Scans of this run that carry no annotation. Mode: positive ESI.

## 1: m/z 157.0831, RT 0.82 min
**Abundant** 157.082
**Less abundant** 97.031 100.078
**Low abundance** 113.056

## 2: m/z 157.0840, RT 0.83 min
**Abundant** 157.086
**Less abundant** 83.094 93.069 97.064 106.988 137.018

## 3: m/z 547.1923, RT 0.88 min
**Abundant** 337.104
**Less abundant** 233.078 338.110 339.115
**Low abundance** 231.008 233.049 234.083

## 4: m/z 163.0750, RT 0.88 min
**Abundant** 105.034 163.073
**Less abundant** 109.091
**Low abundance** 127.072

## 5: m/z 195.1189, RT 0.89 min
**Abundant** 195.122
**Less abundant** 89.058 95.017 123.078 133.090 134.089 151.095 155.070 177.119 179.108

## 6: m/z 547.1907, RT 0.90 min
**Abundant** 337.104
**Less abundant** 233.078 338.103
**Low abundance** 338.046

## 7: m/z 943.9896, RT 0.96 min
**Abundant** 943.989
**Less abundant** 170.977 339.116 701.186 711.136 865.253
**Low abundance** 107.959 561.987 605.257 663.286 713.688 718.466 922.036

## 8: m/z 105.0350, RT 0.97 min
**Abundant** 105.035
**Low abundance** 84.901

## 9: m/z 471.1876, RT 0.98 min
**Abundant** 261.110 337.105 338.110
**Less abundant** 149.054 157.089 233.084 262.116
**Low abundance** 174.032 198.996 262.889 338.057 469.262

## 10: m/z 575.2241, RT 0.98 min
**Abundant** 261.104 337.098 365.134 366.140
**Less abundant** 233.070 262.101 263.118 338.064 338.111 339.113 365.023 514.011
**Low abundance** 239.040 256.065 278.029 337.011 339.068 341.689 365.058 366.069 367.148 369.193

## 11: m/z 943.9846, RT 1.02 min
**Abundant** 943.998
**Less abundant** 265.142 309.019 376.911 411.978 424.102 437.034 460.488 552.478 621.940
**Low abundance** 282.825 379.023 392.949 515.102 534.146 565.981 690.909 733.862 832.855 903.126 922.404 928.142 941.615

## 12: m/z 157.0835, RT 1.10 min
**Abundant** 157.083
**Less abundant** 95.055 99.079 121.101 131.971 139.078

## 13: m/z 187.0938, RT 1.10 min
**Abundant** 187.091
**Less abundant** 99.086 106.070 123.082 144.124 151.072 169.082

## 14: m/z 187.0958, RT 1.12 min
**Abundant** 98.037 169.091 187.094
**Less abundant** 109.033 171.064
**Low abundance** 181.101

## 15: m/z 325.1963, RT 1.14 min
**Abundant** 325.198
**Less abundant** 185.010 199.170 205.045 220.149 239.129 240.089 247.225 255.908 263.140 265.252 283.057 284.050 297.066 298.174 305.151

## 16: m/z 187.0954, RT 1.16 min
**Abundant** 141.086 143.033 187.093
**Less abundant** 105.033 109.048 146.964 168.109 169.081

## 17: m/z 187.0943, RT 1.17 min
**Abundant** 187.093
**Less abundant** 164.994 168.073 169.083 181.957
**Low abundance** 141.071 145.916 169.040 181.932 182.956

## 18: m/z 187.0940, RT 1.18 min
**Abundant** 97.986 127.037 146.071 153.948 157.976 164.965 169.088 181.892 181.932

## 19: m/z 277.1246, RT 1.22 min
**Abundant** 235.101 237.033 237.116 259.110 277.127
**Less abundant** 193.125 229.014 259.040 261.151 275.117

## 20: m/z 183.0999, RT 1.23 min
**Abundant** 159.973 183.099
**Less abundant** 84.962 89.936 109.095 119.094 125.065 125.962 134.177 141.087 141.960 149.054 164.043 166.051 167.032 177.989
**Low abundance** 161.103 167.068

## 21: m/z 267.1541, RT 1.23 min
**Abundant** 267.154
**Less abundant** 105.034 183.083 195.136 204.101 209.039 232.142 251.137 261.035 265.127

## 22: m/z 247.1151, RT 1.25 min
**Abundant** 105.028 143.075 173.080 193.096 214.999 215.085 217.080 225.044 229.027 239.052

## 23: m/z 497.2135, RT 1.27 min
**Abundant** 337.106
**Less abundant** 184.100 261.109 338.090 365.144
**Low abundance** 213.113 235.022 235.063 258.968 259.026 259.090 279.091 289.032 325.207 399.095

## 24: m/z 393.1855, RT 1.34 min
**Abundant** 233.074
**Less abundant** 134.977 149.055 167.031 183.107 222.057 234.074 234.086 369.091
**Low abundance** 261.087 297.008 297.055 347.153 359.186 374.000 391.082

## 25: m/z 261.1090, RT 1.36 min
**Abundant** 261.112
**Less abundant** 103.035 124.083 125.068 131.853 143.107 178.952 225.093
**Low abundance** 165.000 183.081 213.866

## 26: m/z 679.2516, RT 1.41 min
**Abundant** 337.101 365.134 366.140
**Less abundant** 338.105 367.146
**Low abundance** 481.118

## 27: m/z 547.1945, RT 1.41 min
**Abundant** 337.103
**Less abundant** 233.077 338.106
**Low abundance** 163.064 234.028 336.846 339.113 362.852

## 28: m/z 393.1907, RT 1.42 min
**Abundant** 233.075
**Less abundant** 149.029 207.067 234.089 235.086 305.113 329.145 329.176 347.230 391.286
**Low abundance** 183.101 253.030 261.089 337.102 386.360

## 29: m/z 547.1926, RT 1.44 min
**Abundant** 337.105 338.102
**Less abundant** 233.083
**Low abundance** 234.074

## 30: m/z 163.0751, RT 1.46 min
**Abundant** 91.057 105.027 106.042

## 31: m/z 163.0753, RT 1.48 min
**Abundant** 105.035 163.075

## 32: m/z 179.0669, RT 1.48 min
**Abundant** 150.016 179.070

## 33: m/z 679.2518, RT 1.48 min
**Abundant** 337.102 365.135 366.136
**Less abundant** 338.106
**Low abundance** 339.105 367.125 367.153

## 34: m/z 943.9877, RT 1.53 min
**Abundant** 943.994
**Less abundant** 95.012 164.917 183.098 403.084 528.831 541.189 744.927 832.051
**Low abundance** 479.951 519.265 565.976 663.347 684.120 745.017 924.586

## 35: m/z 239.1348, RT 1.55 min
**Abundant** 95.082 117.093 163.076 164.082
**Less abundant** 89.056 95.048 105.028 133.089 151.039 179.070 203.059 203.131 217.039 229.176
**Low abundance** 163.162

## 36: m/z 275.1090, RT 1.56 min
**Abundant** 275.112
**Less abundant** 179.118 217.104 259.117 262.086
**Low abundance** 257.014

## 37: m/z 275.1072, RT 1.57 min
**Abundant** 275.111
**Less abundant** 148.064 149.077 175.155 195.112 241.155 256.151 259.124 273.199

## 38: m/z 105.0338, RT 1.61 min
**Abundant** 104.073 105.035

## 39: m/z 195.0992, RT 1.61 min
**Abundant** 195.099
**Less abundant** 149.012 167.058 190.929

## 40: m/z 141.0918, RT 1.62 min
**Abundant** 97.060 141.095
**Less abundant** 81.072 113.102 114.100

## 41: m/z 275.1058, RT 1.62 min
**Abundant** 275.108
**Less abundant** 165.095 197.080 199.084 214.121 217.103 225.067 247.989 259.167 264.046 273.072

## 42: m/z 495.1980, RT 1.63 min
**Abundant** 337.050 337.105 338.098
**Less abundant** 149.054 181.078 311.194 337.216 338.061 493.283
**Low abundance** 110.041 302.061 351.179 356.089 470.186 493.388

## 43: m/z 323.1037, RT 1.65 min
**Abundant** 277.085 313.029 321.105 323.103
**Less abundant** 207.049 213.183 265.261 295.023 295.109
**Low abundance** 195.048

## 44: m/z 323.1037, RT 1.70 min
**Abundant** 163.080 183.101 207.045 249.032 251.084 277.084 305.147 321.232
**Less abundant** 191.175 195.055 233.065 252.090 255.037 265.245 269.083 285.957

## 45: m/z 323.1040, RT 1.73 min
**Abundant** 233.056 277.095 295.108 323.106
**Less abundant** 160.998 181.072 189.047 233.014 251.071 265.240 275.099 279.196 296.107 321.241

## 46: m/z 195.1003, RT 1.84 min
**Abundant** 195.058 195.100
**Less abundant** 194.000 194.073

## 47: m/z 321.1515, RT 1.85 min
**Abundant** 84.047 139.023 225.110 258.099 303.135 304.135 305.136 321.150
**Less abundant** 97.031 168.065 251.093 287.134 319.261

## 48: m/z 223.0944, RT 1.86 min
**Abundant** 223.093
**Less abundant** 179.025
**Low abundance** 89.059 125.024 193.032 199.052 207.115

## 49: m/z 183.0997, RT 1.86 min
**Abundant** 165.088 183.098
**Less abundant** 109.038 123.087 125.038 125.064 137.132 141.963 150.951 159.920 159.951 161.995 166.050 167.107
**Low abundance** 97.956 98.068 123.073 123.106 132.952 141.086 155.111 167.819

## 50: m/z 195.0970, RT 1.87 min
**Abundant** 121.062 125.058 152.947 173.982 188.962

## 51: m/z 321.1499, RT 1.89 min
**Abundant** 303.141 321.152
**Less abundant** 304.142
**Low abundance** 150.805 181.120 197.013 203.061 223.089 224.154 251.081 262.117 267.163 302.976 303.086 319.151 319.189

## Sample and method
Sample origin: Homo sapiens
MS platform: maXis
Study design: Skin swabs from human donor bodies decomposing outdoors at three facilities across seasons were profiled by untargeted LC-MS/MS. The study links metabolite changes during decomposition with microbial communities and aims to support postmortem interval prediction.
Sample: treatment: decomposition of donor body outdoors; method: reverse phase C18, positive ESI, maXis II; extract: 80% methanol; material: skin swab; clinical group: deceased
Title: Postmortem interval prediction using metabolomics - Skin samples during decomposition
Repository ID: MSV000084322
